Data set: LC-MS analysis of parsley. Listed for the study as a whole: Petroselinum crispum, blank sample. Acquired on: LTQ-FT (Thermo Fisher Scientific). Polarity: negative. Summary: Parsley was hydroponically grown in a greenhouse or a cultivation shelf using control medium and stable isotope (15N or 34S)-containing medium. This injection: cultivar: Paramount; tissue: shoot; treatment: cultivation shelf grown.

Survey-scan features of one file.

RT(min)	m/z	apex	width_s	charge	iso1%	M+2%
31.66	523.2033	5.0e4	21	1	23	-
31.66	615.2139	4.4e4	12	1	25	-
31.66	659.2401	3.4e4	15	1	29	-
31.70	653.2658	5.8e4	12	1	26	-
31.70	373.1138	2.9e4	34	1	15	-
31.73	475.1093	3.9e4	14	1	26	-
31.73	673.2559	2.3e4	17	1	32	-
31.77	365.1452	2.4e4	14	1	13	-
31.80	627.1563	6.9e4	29	1	27	-
31.80	469.1563	2.6e4	35	1	20	-
31.83	377.1817	2.2e4	18	1	18	-
31.87	507.2083	6.3e4	14	1	24	-
31.87	449.1665	5.5e4	37	1	26	4
31.90	479.1770	4.1e4	30	-	-	-
31.90	483.1356	2.2e4	14	-	-	-
31.97	351.1295	6.6e4	35	1	14	-
31.97	253.0929	3.0e4	22	-	-	-
31.97	547.1305	2.5e4	14	1	22	-
31.97	478.2057	2.2e4	26	1	24	-
32.00	408.1511	3.3e4	18	1	21	-
32.00	381.1322	2.4e4	18	1	21	38
32.03	451.1821	4.8e4	30	1	17	-
32.03	683.2766	2.2e4	12	1	28	12
32.10	405.1037	1.0e5	28	1	16	2
32.10	359.0983	6.1e4	30	1	17	-
32.20	569.2086	2.8e4	26	1	26	-
32.24	405.1400	3.6e4	14	-	-	-
32.30	393.1765	9.0e4	42	1	16	2
32.37	253.0929	3.1e4	10	1	10	-
32.40	465.1614	2.7e4	14	-	-	-
32.47	457.1925	1.1e5	14	1	17	-
32.47	469.1925	9.2e4	26	1	23	3
32.47	411.1269	4.8e4	14	1	13	-
32.53	405.1402	6.2e4	14	1	16	-
32.53	263.1135	3.2e4	6	-	-	-
32.56	719.2977	2.6e4	12	1	33	-
32.63	667.2459	7.5e4	13	1	30	-
32.63	809.2365	2.7e4	13	1	40	27
32.63	593.2095	2.2e4	15	1	29	-
32.67	729.2831	3.7e4	34	-	-	-
32.67	777.3041	3.2e4	15	1	32	-
32.67	787.2891	2.5e4	16	1	31	-
32.67	489.1829	2.4e4	36	-	-	-
32.71	413.1667	9.7e4	22	1	16	-
32.71	719.2385	8.1e4	11	1	32	-
32.71	353.1091	6.0e4	34	-	-	-
32.71	653.1706	5.6e4	18	1	22	-
32.71	370.0993	5.4e4	18	1	8	-
32.71	757.2779	4.3e4	16	1	31	9
32.71	831.3154	3.0e4	14	1	27	-
32.71	668.1266	2.5e4	32	1	31	-
32.71	367.1612	2.4e4	22	1	15	-
32.71	639.1726	2.2e4	32	1	27	-
32.75	787.3252	1.1e5	14	1	37	9
32.75	309.1192	1.0e5	34	1	14	-
32.75	727.2674	7.8e4	14	1	31	-
32.75	653.2667	5.5e4	34	1	35	-
32.75	987.3223	3.2e4	27	1	45	17
32.75	637.1969	2.4e4	32	-	-	-
32.79	525.2194	1.1e5	28	1	18	-
32.90	393.1769	8.6e4	14	1	17	-
32.90	809.2843	3.1e4	21	1	41	-
32.94	253.0930	3.6e4	88	-	-	-
32.98	607.2246	1.2e5	23	1	22	4
32.98	467.0506	2.4e4	21	1	15	-
33.02	370.0992	5.1e4	18	1	13	-
33.02	621.2044	2.5e4	11	1	27	-
33.05	669.2620	3.3e4	32	1	32	-
33.09	623.1831	5.3e4	11	1	26	-
33.09	789.3407	5.2e4	14	1	30	10
33.09	631.2824	4.6e4	14	1	25	-
33.09	753.2465	4.2e4	14	1	37	-
33.09	637.2719	3.3e4	16	1	43	-
33.09	709.2935	3.1e4	16	1	42	-
33.09	629.2302	2.7e4	23	1	35	-
33.09	447.1148	2.3e4	14	-	-	-
33.13	315.0721	6.3e4	16	1	14	-
33.17	747.2356	3.3e4	15	1	33	-
33.21	375.1661	2.8e4	15	1	16	-
33.24	494.1516	4.2e4	15	1	21	-
33.24	877.2979	3.9e4	13	1	38	-
33.24	863.3195	3.5e4	13	1	38	-
33.24	557.1725	3.3e4	13	1	20	-
33.24	565.1776	3.3e4	17	1	27	-
33.24	855.3146	3.2e4	13	1	41	-
33.24	467.1326	2.2e4	17	1	21	31
33.28	769.2769	7.7e4	13	1	32	11
33.28	639.1963	7.6e4	13	1	29	5
33.31	515.2345	3.8e4	24	-	-	-
33.31	513.2190	2.3e4	24	-	-	-
33.35	881.3287	1.0e5	13	1	39	8
33.35	405.1764	4.8e4	8	-	-	-
33.42	657.2066	4.5e4	26	1	31	7
33.49	541.2502	3.2e4	15	1	22	-
33.53	407.1558	2.5e4	19	-	-	-
33.57	395.1921	3.7e4	15	1	17	-
33.57	323.1346	2.5e4	23	1	16	-
33.60	425.1663	9.9e4	15	1	17	-
33.60	837.2670	3.9e4	16	1	38	12
33.60	765.2458	2.8e4	17	1	33	-
33.63	405.1766	7.4e4	20	1	19	-
33.63	829.3345	4.1e4	12	1	37	-
33.67	451.1821	4.4e4	28	1	19	-
33.70	1061.3371	6.4e4	13	1	44	19
33.70	931.4024	5.8e4	15	1	42	19
33.70	481.2292	2.5e4	13	1	19	-
33.70	583.1880	2.2e4	26	1	27	-
33.72	414.1041	7.0e4	14	1	19	-
33.78	927.3709	6.6e4	12	1	39	14
33.78	653.1755	5.7e4	12	1	27	-
33.81	575.2019	2.2e4	14	1	26	-
33.84	781.2776	5.8e4	12	1	37	10
33.84	973.3772	5.1e4	9	1	43	18
33.84	579.1569	2.5e4	14	1	28	-
33.84	614.1875	2.5e4	26	-	-	-
33.84	690.9578	2.4e4	21	-	-	-
33.87	335.1347	3.9e4	30	1	21	-
33.87	857.2936	2.9e4	17	1	31	-
33.87	895.4022	2.6e4	17	1	45	-
33.90	833.2357	3.3e4	26	1	44	-
33.93	703.3031	6.0e4	14	1	31	-
33.93	457.1564	4.2e4	14	1	17	-
33.93	929.3145	3.2e4	14	1	44	-
33.96	529.1776	4.0e4	26	1	25	-
33.96	471.2084	2.6e4	21	1	21	-
33.96	690.9472	2.5e4	12	-	-	-
33.96	552.7600	2.2e4	30	-	-	-
33.98	519.1357	1.2e5	12	1	18	-
33.98	443.1923	2.2e4	26	-	-	-
34.01	887.3033	1.2e5	10	1	47	14
34.01	755.2617	9.7e4	12	1	36	-
34.01	965.2785	6.0e4	17	1	46	20
34.01	811.3599	3.7e4	12	1	44	-
34.01	614.1972	2.6e4	8	-	-	-
34.01	475.1458	2.1e4	15	-	-	-
34.04	539.1983	6.8e4	23	1	18	-
34.04	731.2041	6.1e4	17	1	36	18
34.04	285.0616	4.5e4	16	-	-	-
34.04	523.1673	2.5e4	12	1	29	-
34.07	457.1352	5.1e4	28	-	-	-
34.07	769.2772	4.4e4	16	1	31	-
34.07	825.3032	2.9e4	19	1	40	-
34.10	690.9452	2.8e4	14	-	-	-
34.10	923.3040	2.7e4	14	1	57	-
34.13	813.2754	5.7e4	12	-	-	-
34.13	907.3088	3.1e4	11	1	28	-
34.13	691.3030	2.7e4	21	-	-	-
34.16	863.2826	3.8e4	12	1	45	-
34.16	435.1872	2.6e4	28	-	-	-
34.16	793.3144	2.5e4	11	-	-	-
34.16	689.2875	2.3e4	23	-	-	-
34.19	481.1929	1.1e5	19	1	25	7
34.19	437.2030	2.8e4	26	-	-	-
34.19	614.1712	2.7e4	23	-	-	-
34.22	501.1828	7.9e4	31	1	35	-
34.22	871.3447	5.9e4	21	1	43	-
34.22	735.3193	2.6e4	12	-	-	-
34.22	745.3137	2.5e4	19	1	40	-
34.22	1348.9411	2.2e4	23	-	-	-
34.25	413.1587	3.2e4	23	1	29	-
34.25	614.1608	3.1e4	9	-	-	-
34.25	552.7493	2.7e4	9	-	-	-
34.25	497.1279	2.7e4	31	-	-	-
34.25	395.1923	2.6e4	36	-	-	-
34.25	788.2408	2.6e4	12	1	41	-
34.27	849.3611	5.2e4	18	1	34	-
34.27	967.4346	3.6e4	44	-	-	-
34.27	515.2347	3.4e4	16	-	-	-
34.27	570.2405	3.2e4	18	-	-	-
34.27	673.2252	3.0e4	40	-	-	-
34.27	675.7564	2.8e4	42	-	-	-
34.27	771.3060	2.7e4	14	1	27	-
34.27	690.9310	2.5e4	9	-	-	-
34.27	749.3093	2.5e4	12	1	39	-
34.27	235.1186	2.4e4	26	-	-	-
34.30	403.1378	1.0e5	29	1	18	35
34.30	565.2503	5.9e4	16	1	29	-
34.30	606.2405	4.3e4	23	1	40	-
34.30	697.2559	3.5e4	16	1	33	-
34.30	675.3078	3.0e4	14	1	18	-
34.30	614.1805	2.5e4	11	-	-	-
34.30	690.9547	2.3e4	12	-	-	-
34.30	761.3448	2.3e4	10	-	-	-
34.33	507.1720	3.1e4	17	-	-	-
34.33	801.3403	2.4e4	14	1	37	-
34.33	799.3250	2.2e4	17	1	30	-
34.36	731.2608	5.0e4	17	1	36	-
34.39	417.1403	5.9e4	14	1	19	-
34.39	463.1460	3.6e4	16	1	23	-
34.39	253.0930	2.5e4	103	-	-	-
34.42	281.1242	6.6e4	14	1	11	-
34.42	503.1772	4.3e4	16	-	-	-
34.45	285.0616	3.1e4	16	1	12	-
34.48	717.2241	3.5e4	11	1	33	-
34.48	449.2029	2.8e4	15	1	23	-
34.51	539.2347	9.7e4	17	1	20	-
34.51	585.1462	5.3e4	11	1	26	-
34.51	725.2144	4.4e4	39	-	-	-
34.51	535.2034	2.9e4	11	1	25	-
34.54	663.2141	4.2e4	39	1	31	-
